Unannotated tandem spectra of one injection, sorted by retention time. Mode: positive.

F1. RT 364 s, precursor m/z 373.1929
above 20% of base peak: 147.111 226.188 329.984 356.184 357.156
5-20%: 152.974 168.038 168.903 187.108 188.026 192.046 219.965 221.089 222.225 224.024 246.051 252.968 298.140 299.010 346.976

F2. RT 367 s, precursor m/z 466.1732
above 20% of base peak: 449.163
5-20%: 321.106 322.069 366.177 448.300
below 5%: 292.199 365.251 381.247 447.357

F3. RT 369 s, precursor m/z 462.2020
above 20% of base peak: 430.304 444.288 445.297
5-20%: 277.099 279.132 291.151 293.264 328.283 364.307 399.373 415.226 417.353 426.431 443.335
below 5%: 111.074 199.087 207.017 261.065 263.246 265.090 292.162 308.987 323.328 331.360 333.360 347.248 363.342 376.991 379.097 388.750 400.176 404.429 406.309 418.256 425.696 428.456

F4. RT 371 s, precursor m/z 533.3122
above 20% of base peak: 207.054 224.083 493.113
5-20%: 233.085 237.278 265.140 268.014 268.707 283.299 318.243 354.436 367.334 417.248

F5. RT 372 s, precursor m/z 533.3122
above 20% of base peak: 224.017 292.233 310.216 326.968 488.350 501.225 503.087 515.320 516.313
5-20%: 207.017 275.189 308.170 318.226 344.313 374.221 397.161 461.449 472.100 475.214 477.109 489.254 497.241 498.449 504.145
below 5%: 128.057 166.889 179.088 332.326 363.181 376.134 400.104 439.255 457.217 469.373 487.327 523.672

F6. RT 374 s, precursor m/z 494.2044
above 20% of base peak: 449.120 476.258
5-20%: 462.340 475.230 477.232
below 5%: 338.303 393.184 407.219 431.339 434.232 436.376 444.181 447.386 450.320 458.502 459.350 477.918

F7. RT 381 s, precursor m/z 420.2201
above 20% of base peak: 249.075 402.232
5-20%: 375.209 388.228
below 5%: 172.081 235.134 247.110 248.092 337.121 357.329 401.274 403.162

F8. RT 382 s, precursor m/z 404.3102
above 20% of base peak: 359.166 386.219 387.291
5-20%: 172.123 228.204 233.110 234.146 247.132 261.045 276.243 294.222 321.179 341.230 346.020 372.241 375.364
below 5%: 210.222 212.151 222.123 235.068 357.382 360.037 361.236 368.312

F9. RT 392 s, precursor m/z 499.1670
above 20% of base peak: 259.996 261.999
5-20%: 261.006 481.272
below 5%: 294.209 312.175 441.366 467.238 480.430 482.314

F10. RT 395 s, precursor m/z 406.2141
above 20% of base peak: 388.163 389.241
5-20%: 248.977 253.270 259.054 345.174 361.204 370.181 374.224
below 5%: 172.129 236.051 237.158 241.042 245.172 261.057 262.135 263.029 276.120 277.912 294.122 319.091 320.956 323.090 334.402 343.226 348.114 360.185 362.081 368.257 371.276 373.144 378.146

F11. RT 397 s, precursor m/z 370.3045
above 20% of base peak: 328.081 334.235
below 5%: 98.981 178.909 215.019 225.111 241.026 355.983

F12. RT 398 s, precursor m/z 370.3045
above 20% of base peak: 334.186 352.291 353.282
5-20%: 210.104 225.132 242.044 266.147 294.200 310.309 328.143 335.168 338.376
below 5%: 169.933 177.159 184.163 185.086 208.082 216.203 219.183 224.121 241.038 247.110 268.289 286.964 304.348 311.274 312.179 315.964 317.171 324.113 325.135 327.222 340.210

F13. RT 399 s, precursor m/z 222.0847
above 20% of base peak: 126.979 154.048 205.052
5-20%: 191.049

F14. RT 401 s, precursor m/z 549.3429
above 20% of base peak: 238.014 531.143 549.335
5-20%: 240.102 491.348 513.203 517.339 532.208
below 5%: 239.158 322.129 419.447 423.206 489.433 504.311 506.320 511.197 514.269 541.259

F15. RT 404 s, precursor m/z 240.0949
above 20% of base peak: 209.033 222.049
5-20%: 221.059
below 5%: 181.061 208.056

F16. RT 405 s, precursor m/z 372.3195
above 20% of base peak: 260.220 309.299 327.256 334.293 336.276 340.197 354.262 355.245 356.108
5-20%: 123.096 181.141 182.064 207.063 228.203 235.853 242.147 259.244 269.276 283.286 287.141 289.051 291.262 293.271 296.239 307.202 308.265 314.279 318.260 322.258 325.287 326.358 363.314
below 5%: 218.141 276.299 277.166 328.017

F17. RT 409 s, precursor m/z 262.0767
above 20% of base peak: 244.118 245.179
5-20%: 100.117 135.990 148.134 159.159 160.109 161.112 164.188 176.095 178.058 187.085 216.183
below 5%: 105.024 134.168 151.015 177.064 188.124 200.975 224.205 234.211

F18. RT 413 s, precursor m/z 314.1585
above 20% of base peak: 296.261
5-20%: 225.208 278.221 295.320 297.254
below 5%: 184.155 242.153 279.253 282.234

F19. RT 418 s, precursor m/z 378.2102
above 20% of base peak: 295.132 360.234 361.196
5-20%: 207.962 249.048 251.111 294.120 346.275
below 5%: 154.116 170.091 171.118 173.129 237.199 333.318 345.308

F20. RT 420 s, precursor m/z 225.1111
above 20% of base peak: 55.058 81.058 99.119 125.009 153.048 189.143 207.116
5-20%: 107.001 123.064 133.029 135.051
below 5%: 79.095 85.088 121.096 165.995 179.218 181.918 183.062 190.081 197.199

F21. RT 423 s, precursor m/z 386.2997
above 20% of base peak: 249.134 276.238 327.260 350.234 354.213 368.209 369.212
5-20%: 145.154 180.162 191.079 195.088 198.251 214.238 238.157 246.146 247.094 255.831 267.160 294.185 300.140 305.757 309.013 316.366 320.039 321.869 323.363 324.957 329.238 332.207 333.388 340.911 348.256 352.244 357.240 358.251
below 5%: 185.157

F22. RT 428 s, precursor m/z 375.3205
above 20% of base peak: 206.072 221.110 233.083
5-20%: 109.065 140.026 166.041 223.099 249.115 270.243 277.109 292.109 357.172 357.252 358.155
below 5%: 95.086 153.089 155.105 172.132 222.113 236.164

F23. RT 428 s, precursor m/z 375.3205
above 20% of base peak: 233.155 312.226 330.250 357.187
5-20%: 221.149 223.121 249.135 277.271 278.292 292.266 310.216 329.235 339.203 340.276 343.165 358.235
below 5%: 140.039 157.090 170.078 204.140 206.111 215.127 236.208 243.070 247.153 261.233 274.002 275.151 311.340 341.170

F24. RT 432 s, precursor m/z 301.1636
above 20% of base peak: 112.870 137.131 186.913 206.073 240.233 242.098 245.072 271.066

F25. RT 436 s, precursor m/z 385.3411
above 20% of base peak: 322.230 367.324 368.269
5-20%: 159.139 161.156 228.124 233.160 240.206 244.078 271.216 294.237 312.196 325.266 327.098 331.199 340.302 341.181 351.411
below 5%: 142.040 180.189 196.960 202.188 224.030 239.222 256.840 259.132 272.174 272.895 275.066 277.213 301.221 306.237 333.242 339.346 348.880 353.364

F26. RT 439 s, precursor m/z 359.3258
above 20% of base peak: 185.090 210.069 211.051 278.319 294.195 296.229 314.329 341.204 342.176
5-20%: 172.018 193.085 277.166 293.297 295.335 312.259 324.155
below 5%: 154.936 168.065 203.006 224.077 276.202 310.295 311.266 313.320 323.241

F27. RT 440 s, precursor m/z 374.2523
above 20% of base peak: 210.084 311.305 329.159 356.201
5-20%: 194.104 211.108 216.118 234.095 276.286 293.335 328.339 339.280 342.233 357.227
below 5%: 119.086 158.156 174.146 176.171 183.206 186.097 189.098 193.108 199.118 200.987 203.089 205.173 206.097 262.297 269.175 271.255 274.320 292.229 310.284 316.308 338.149 358.304

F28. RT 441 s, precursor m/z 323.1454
above 20% of base peak: 323.146
5-20%: 251.157 305.166 306.243
below 5%: 109.140 113.138 146.995 167.099 199.016 209.964 211.060 212.929 223.230 236.036 260.189 264.334 265.188 286.838 292.136 304.126 307.287

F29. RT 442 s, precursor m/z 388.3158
above 20% of base peak: 142.122 163.075 184.169 206.072 221.110 247.099 279.231 388.319
5-20%: 126.153 242.734 249.113 261.223 278.250 323.077 334.201 352.249 375.943

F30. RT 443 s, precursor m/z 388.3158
above 20% of base peak: 247.111 278.197 296.253 343.225 352.293 370.176 371.286
5-20%: 163.091 173.960 184.150 224.139 235.165 251.104 261.120 294.252 295.242 315.291 325.148 328.222 330.304 334.365 356.297
below 5%: 166.037 175.014 196.145 206.097 221.093 233.137 249.916 257.170 270.134 297.192 306.991 309.164 332.251 353.186

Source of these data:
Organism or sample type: Mus musculus
Mass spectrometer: LTQ Orbitrap Velos
Treatment: West Nile virus E218A mutant
Extract: MPLEx chloroform/methanol, lipid phase
Strain: C57BL/6J
Time: 6 days
Material: brain cortex
Method: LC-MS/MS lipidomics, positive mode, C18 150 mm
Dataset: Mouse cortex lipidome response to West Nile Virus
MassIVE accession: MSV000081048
